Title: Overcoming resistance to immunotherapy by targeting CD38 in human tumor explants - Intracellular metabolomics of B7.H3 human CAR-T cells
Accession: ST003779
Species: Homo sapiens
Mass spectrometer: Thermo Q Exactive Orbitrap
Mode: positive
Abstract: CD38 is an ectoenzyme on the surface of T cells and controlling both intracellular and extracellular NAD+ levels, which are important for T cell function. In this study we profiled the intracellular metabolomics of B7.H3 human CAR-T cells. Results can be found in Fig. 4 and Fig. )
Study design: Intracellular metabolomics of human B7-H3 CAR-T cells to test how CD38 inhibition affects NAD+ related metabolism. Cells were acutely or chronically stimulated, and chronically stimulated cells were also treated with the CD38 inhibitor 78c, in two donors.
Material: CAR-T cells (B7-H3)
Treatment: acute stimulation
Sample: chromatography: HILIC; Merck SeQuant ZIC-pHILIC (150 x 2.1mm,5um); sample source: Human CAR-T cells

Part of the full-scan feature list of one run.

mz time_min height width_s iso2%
131.082 1.27 1.8e6 7 -
153.077 1.27 1.7e6 7 -
208.120 1.27 1.7e6 7 -
142.098 1.27 1.6e6 7 -
209.104 1.27 1.5e6 7 -
183.088 1.27 1.5e6 7 -
142.061 1.27 1.5e6 7 -
116.082 1.27 1.5e6 7 -
178.109 1.27 1.4e6 7 -
184.108 1.27 1.4e6 7 -
158.093 1.27 1.4e6 7 -
130.098 1.27 1.4e6 7 -
144.077 1.27 1.3e6 7 -
182.093 1.27 1.3e6 7 -
195.088 1.27 1.3e6 7 -
153.114 1.27 1.2e6 7 -
89.071 1.27 1.1e6 7 -
143.082 1.27 1.1e6 7 -
195.124 1.27 1.1e6 7 -
129.066 1.27 1.0e6 7 -
141.066 1.27 1.0e6 7 -
172.108 1.27 1.0e6 11 -
185.104 1.27 1.0e6 7 -
129.102 1.27 9.9e5 7 -
236.115 1.27 9.8e5 5 -
223.119 1.27 9.6e5 7 -
180.088 1.27 9.5e5 7 -
171.088 1.27 9.0e5 7 -
224.115 1.27 9.0e5 7 -
233.115 1.27 8.1e5 7 -
210.099 1.27 8.1e5 7 -
238.130 1.27 8.0e5 7 -
182.104 1.27 7.9e5 7 -
146.093 1.27 7.9e5 5 -
222.099 1.27 7.9e5 7 -
212.114 1.27 7.7e5 5 -
127.050 1.27 7.5e5 7 -
196.120 1.27 7.4e5 7 -
186.088 1.27 7.4e5 6 -
169.072 1.27 7.4e5 6 -
192.088 1.27 7.2e5 7 -
196.108 1.27 7.1e5 7 -
113.082 1.27 7.1e5 7 -
181.072 1.27 7.1e5 7 -
227.114 1.27 7.0e5 5 -
198.099 1.27 6.8e5 5 -
221.104 1.27 6.8e5 7 -
235.130 1.27 6.8e5 5 -
152.093 1.27 6.7e5 7 -
156.113 1.27 6.7e5 7 -
100.051 1.27 6.7e5 7 -
155.082 1.27 6.7e5 7 -
172.072 1.27 6.5e5 7 -
157.097 1.27 5.9e5 7 -
173.104 1.27 5.8e5 11 -
194.093 1.27 5.8e5 7 -
180.077 1.27 5.8e5 7 -
154.061 1.27 5.7e5 7 -
141.102 1.27 5.5e5 7 -
199.083 1.27 5.5e5 8 -
251.125 1.27 5.3e5 5 -
204.088 1.27 5.3e5 7 -
226.130 1.27 5.2e5 5 -
198.088 1.27 5.2e5 8 -
225.099 1.27 5.2e5 5 -
127.062 1.27 5.2e5 7 -
225.135 1.27 5.1e5 5 -
75.055 1.27 5.1e5 7 -
263.125 1.27 5.1e5 11 -
252.109 1.27 4.9e5 6 -
157.072 1.27 4.9e5 8 -
99.067 1.27 4.9e5 7 -
265.141 1.27 4.8e5 8 -
203.104 1.27 4.8e5 5 -
186.124 1.27 4.6e5 5 -
166.109 1.27 4.6e5 7 -
115.050 1.27 4.4e5 7 -
184.072 1.27 4.4e5 10 -
211.083 1.27 4.2e5 6 -
103.050 1.27 4.2e5 6 -
138.077 1.27 4.2e5 6 -
166.061 1.27 4.1e5 5 -
249.110 1.27 4.0e5 10 -
127.098 1.27 3.9e5 7 -
159.077 1.27 3.9e5 12 -
289.141 1.27 3.9e5 12 -
168.088 1.27 3.9e5 7 -
237.110 1.27 3.9e5 8 -
114.103 1.27 3.8e5 7 -
111.067 1.27 3.7e5 8 -
153.066 1.27 3.7e5 7 -
196.083 1.27 3.5e5 6 -
132.077 1.27 3.4e5 8 -
136.051 1.27 3.4e5 7 -
143.093 1.27 3.4e5 10 -
169.097 1.27 3.4e5 7 -
114.055 1.27 3.4e5 7 -
87.055 1.29 1.1e6 7 -
139.098 1.31 2.3e6 7 -
127.087 1.31 2.2e6 7 -
175.098 1.31 2.1e6 7 -
123.067 1.31 2.0e6 7 -
165.077 1.31 1.9e6 7 -
150.103 1.31 1.9e6 7 -
220.120 1.31 1.8e6 7 -
164.093 1.31 1.8e6 7 -
217.120 1.31 1.7e6 7 -
191.093 1.31 1.6e6 7 -
206.104 1.31 1.6e6 7 -
148.087 1.31 1.6e6 7 -
202.109 1.31 1.5e6 7 -
87.092 1.31 1.4e6 7 -
164.082 1.31 1.4e6 7 -
177.114 1.31 1.4e6 7 -
205.109 1.31 1.4e6 7 -
176.093 1.31 1.3e6 7 -
232.120 1.31 1.2e6 7 -
161.082 1.31 1.2e6 7 -
211.119 1.31 1.2e6 7 -
183.124 1.31 1.2e6 7 -
218.104 1.31 1.1e6 7 -
192.125 1.31 9.6e5 7 -
178.098 1.31 9.4e5 7 -
128.118 1.31 9.3e5 7 -
189.114 1.31 9.0e5 7 -
180.113 1.31 8.9e5 7 -
222.135 1.31 8.8e5 7 -
219.099 1.31 8.5e5 7 -
204.125 1.31 8.1e5 7 -
247.131 1.31 8.0e5 7 -
234.135 1.31 7.8e5 7 -
216.125 1.31 7.8e5 7 -
259.130 1.31 7.6e5 7 -
250.130 1.31 7.6e5 7 -
99.092 1.31 7.3e5 7 -
199.119 1.31 7.3e5 7 -
246.135 1.31 6.6e5 7 -
248.115 1.31 6.6e5 5 -
187.098 1.31 6.6e5 7 -
207.088 1.31 6.2e5 7 -
219.124 1.31 6.0e5 7 -
162.103 1.31 6.0e5 7 -
245.115 1.31 5.8e5 7 -
221.115 1.31 5.7e5 5 -
244.120 1.31 5.5e5 6 -
182.129 1.31 5.4e5 6 -
229.120 1.31 5.3e5 7 -
231.136 1.31 5.3e5 7 -
261.146 1.31 5.2e5 6 -
262.130 1.31 4.8e5 6 -
214.109 1.31 4.8e5 7 -
243.136 1.31 4.8e5 6 -
273.146 1.31 4.8e5 8 -
228.124 1.31 4.8e5 6 -
203.093 1.31 4.7e5 7 -
234.099 1.31 4.7e5 6 -
198.124 1.31 4.7e5 8 -
217.109 1.31 4.6e5 6 -
235.119 1.31 4.5e5 7 -
249.146 1.31 4.4e5 5 -
152.118 1.31 4.3e5 7 -
274.141 1.31 4.3e5 11 -
174.078 1.31 4.2e5 6 -
241.120 1.31 4.2e5 7 -
230.104 1.31 4.1e5 6 -
210.135 1.31 4.0e5 15 -
275.125 1.31 4.0e5 5 -
237.135 1.31 4.0e5 11 -
271.130 1.31 4.0e5 12 -
205.120 1.31 3.9e5 5 -
153.103 1.31 3.8e5 7 -
209.140 1.31 3.8e5 12 -
176.082 1.31 3.8e5 7 -
100.087 1.31 3.7e5 8 -
167.129 1.31 3.7e5 12 -
191.130 1.31 3.7e5 7 -
257.115 1.31 3.6e5 6 -
215.104 1.31 3.5e5 7 -
201.114 1.31 3.5e5 7 -
219.135 1.31 3.5e5 7 -
159.113 1.31 3.5e5 7 -
286.141 1.31 3.4e5 12 -
160.087 1.31 3.3e5 5 -
206.140 1.31 3.2e5 7 -
192.113 1.31 3.2e5 6 -
256.131 1.31 3.1e5 12 -
107.061 1.31 3.1e5 8 -
170.129 1.31 3.0e5 7 -
152.082 1.42 2.6e6 5 -
117.066 1.42 2.6e6 5 -
155.093 1.42 2.4e6 5 -
128.082 1.42 2.4e6 5 -
170.093 1.42 2.4e6 5 -
145.097 1.42 2.3e6 5 -
167.093 1.42 2.3e6 5 -
156.077 1.42 2.2e6 5 -
113.071 1.42 2.2e6 5 -
193.109 1.42 2.2e6 5 -
149.082 1.42 2.2e6 5 -
169.109 1.42 2.0e6 5 -
